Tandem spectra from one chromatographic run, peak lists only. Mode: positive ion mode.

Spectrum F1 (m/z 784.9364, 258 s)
208.062 132
337.254 207
338.255 51
413.266 97
462.266 931
463.270 275
464.272 55
480.274 229
481.285 85
484.243 51
498.287 182
502.262 107
516.295 164
520.268 212
521.267 65
538.280 999
539.286 258
540.278 120

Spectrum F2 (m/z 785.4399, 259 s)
208.065 183
337.252 207
413.264 68
462.265 775
463.272 291
464.268 95
480.275 254
481.279 80
498.286 174
499.289 69
502.256 101
516.296 177
517.299 56
520.265 255
521.278 89
538.281 999
539.286 329
540.283 172

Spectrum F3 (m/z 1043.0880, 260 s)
337.239 51
462.268 498
463.271 153
464.274 55
480.277 384
481.287 84
498.284 402
499.291 126
516.300 515
517.296 177
518.306 75
520.264 82
538.281 999
539.284 313
540.286 101
1031.596 178
1032.600 86
1033.589 59

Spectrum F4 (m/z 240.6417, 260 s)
105.072 103
108.011 177
109.102 103
119.087 137
126.022 999
133.100 95
142.081 92
145.098 109
147.114 150
157.101 121
158.100 90
159.117 307
161.130 260
185.130 108
186.141 130
199.148 123
201.167 92
213.162 191

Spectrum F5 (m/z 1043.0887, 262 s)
462.272 577
463.260 160
480.194 93
480.265 300
481.285 227
482.267 71
498.187 88
498.285 370
499.296 188
500.296 124
516.304 684
517.306 203
518.309 75
520.272 81
538.277 999
539.290 379
540.292 150
1031.586 140

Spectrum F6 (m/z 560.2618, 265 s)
126.024 101
137.048 35
147.112 59
159.126 48
161.130 43
173.132 38
199.157 37
209.130 36
250.095 55
319.243 37
337.253 38
379.295 47
481.279 42
504.308 52
505.306 46
554.236 35
558.246 78
560.265 999

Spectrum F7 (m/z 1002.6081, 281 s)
464.281 999
465.285 321
466.283 94
482.292 119
483.294 40

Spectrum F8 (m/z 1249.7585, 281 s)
464.202 82
464.282 999
465.287 243
466.288 102
467.281 45
482.292 721
483.294 172
484.284 95
500.235 43
500.303 490
501.304 109
502.292 55
981.595 56
999.609 554
1000.614 279
1001.599 130
1002.636 41

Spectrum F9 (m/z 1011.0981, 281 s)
462.271 45
464.282 857
465.282 224
466.288 62
482.293 317
483.291 161
484.294 58
486.273 57
500.307 137
504.273 125
522.284 999
523.286 241
524.285 144
999.610 76
1000.612 45

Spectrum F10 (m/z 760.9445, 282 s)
464.283 999
465.281 304
466.275 76
482.290 159
483.291 53
486.264 322
487.256 85
504.277 337
505.280 109
522.283 616
523.290 238
524.293 62

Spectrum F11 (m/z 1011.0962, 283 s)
462.269 80
464.207 155
464.284 992
465.222 65
465.280 275
466.290 181
480.282 86
482.293 422
483.296 137
500.306 137
504.261 123
516.303 93
522.209 126
522.291 999
523.290 366
524.281 68
999.591 92
1000.616 68

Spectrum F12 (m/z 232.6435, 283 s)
96.090 64
107.086 151
108.009 239
119.088 121
121.099 99
123.080 90
126.022 999
135.116 115
145.104 125
147.112 178
159.119 155
161.135 138
173.135 175
177.129 85
199.148 70
201.163 102
206.058 72
230.242 70

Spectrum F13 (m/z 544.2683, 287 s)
147.119 20
179.011 12
195.120 13
197.139 13
215.182 14
224.125 12
482.185 15
485.231 12
494.007 14
502.239 16
505.241 12
506.174 15
508.260 13
526.243 25
541.253 13
542.190 13
542.256 18
544.267 999

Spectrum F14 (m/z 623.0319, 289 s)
287.946 66
289.942 66
291.939 60
331.955 177
351.962 109
373.963 59
393.969 264
413.977 167
415.971 157
416.962 61
455.988 254
457.986 63
475.993 283
477.989 460
540.005 999
541.009 148
558.019 357
623.033 969

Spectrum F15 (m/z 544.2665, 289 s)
104.101 24
142.943 24
147.991 32
154.977 29
234.084 31
331.978 32
343.119 31
542.205 25
542.251 55
544.269 999

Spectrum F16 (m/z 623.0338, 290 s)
287.945 67
289.944 66
290.926 59
291.940 55
331.951 107
351.959 76
373.964 77
393.973 234
413.978 160
415.973 147
455.987 191
457.986 70
475.993 220
477.988 408
540.006 999
541.007 121
558.017 401
623.033 965

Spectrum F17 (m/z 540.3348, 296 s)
126.022 298
145.096 241
147.113 243
148.002 244
159.115 356
161.134 186
171.114 253
184.073 739
185.077 210
227.180 335
241.195 377
250.114 280
253.192 309
256.215 212
379.298 631
504.307 999
505.306 254
538.270 204

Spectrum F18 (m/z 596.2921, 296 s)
104.051 28
126.043 29
199.148 35
373.269 27
374.982 26
382.325 25
534.224 28
538.222 26
542.262 48
543.264 31
576.262 32
578.217 74
578.270 131
579.291 44
580.304 27
594.227 43
594.279 85
596.296 999

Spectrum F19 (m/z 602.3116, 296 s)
108.088 19
135.121 24
148.006 26
275.113 22
377.232 20
449.136 18
505.182 18
544.271 46
566.292 26
582.278 21
583.275 20
596.262 25
600.299 114
602.311 999

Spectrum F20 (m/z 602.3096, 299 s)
123.118 27
131.084 25
169.988 53
184.077 24
226.009 83
253.098 29
258.960 30
295.193 32
347.209 29
407.222 29
506.307 26
534.059 29
544.278 46
545.224 25
594.289 26
600.053 31
600.282 215
602.309 999

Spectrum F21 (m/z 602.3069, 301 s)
125.071 51
149.028 52
226.012 69
255.994 53
302.144 52
444.988 58
458.678 55
544.272 96
544.345 69
600.245 145
600.294 172
602.308 999

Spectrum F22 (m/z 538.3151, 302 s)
104.104 119
126.020 132
145.094 80
148.005 219
173.130 103
184.075 999
185.070 129
201.155 75
211.140 82
321.255 162
395.262 106
439.245 90
439.314 712
440.322 272
457.315 283
479.224 88
502.305 90
504.298 84

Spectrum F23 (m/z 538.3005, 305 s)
104.106 137
126.022 138
148.004 98
184.072 999
185.074 70
253.196 61
258.114 62
271.202 55
379.299 80
395.245 52
439.313 121
457.324 109
458.340 62
484.246 60
502.253 78
519.291 67
520.339 144
521.338 76

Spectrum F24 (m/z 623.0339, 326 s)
287.945 59
289.944 77
290.926 63
331.954 141
351.959 99
391.973 59
393.970 223
395.971 59
413.978 206
415.973 161
455.989 239
457.986 81
475.995 254
477.989 418
540.006 999
541.011 133
558.015 328
623.030 874

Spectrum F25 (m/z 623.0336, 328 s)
269.936 59
287.946 62
289.946 94
331.955 141
351.963 98
373.967 57
393.972 273
413.974 185
415.970 139
455.989 222
457.982 66
475.993 218
476.995 59
477.987 378
540.005 999
541.009 139
558.016 385
623.032 873

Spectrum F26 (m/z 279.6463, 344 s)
104.104 254
148.988 62
149.022 345
167.023 97
172.954 76
181.035 72
184.075 999
190.962 119
203.081 62
214.941 70
216.977 203
228.978 237
233.119 111
240.100 90
244.021 80
254.988 65
258.021 78
258.045 77

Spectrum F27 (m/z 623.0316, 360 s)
290.927 71
331.954 261
333.949 57
351.959 94
393.969 205
413.981 119
415.974 191
455.991 208
457.978 81
475.993 213
477.991 400
478.991 74
493.991 54
539.904 70
540.006 999
541.009 101
558.015 328
623.030 907

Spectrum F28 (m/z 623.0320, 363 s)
165.090 61
289.935 61
331.956 102
333.953 65
351.957 77
393.967 204
395.960 59
413.975 207
415.970 97
455.988 199
457.990 80
475.994 219
477.989 376
478.987 64
540.005 999
541.008 86
558.017 339
623.035 889

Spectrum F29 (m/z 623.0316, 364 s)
125.991 66
289.942 97
290.927 67
331.951 174
351.962 100
353.950 66
393.968 320
395.969 69
413.979 157
415.971 179
455.988 206
457.984 77
475.992 256
477.988 446
540.008 999
541.009 162
558.013 326
623.033 981

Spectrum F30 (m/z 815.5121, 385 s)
104.108 7
184.071 28
487.275 9
815.513 999

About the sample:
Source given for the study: animalia
Mass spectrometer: maXis
Preparation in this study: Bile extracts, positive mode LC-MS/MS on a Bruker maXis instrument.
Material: bile
Method: positive mode LC-MS/MS, maXis
Data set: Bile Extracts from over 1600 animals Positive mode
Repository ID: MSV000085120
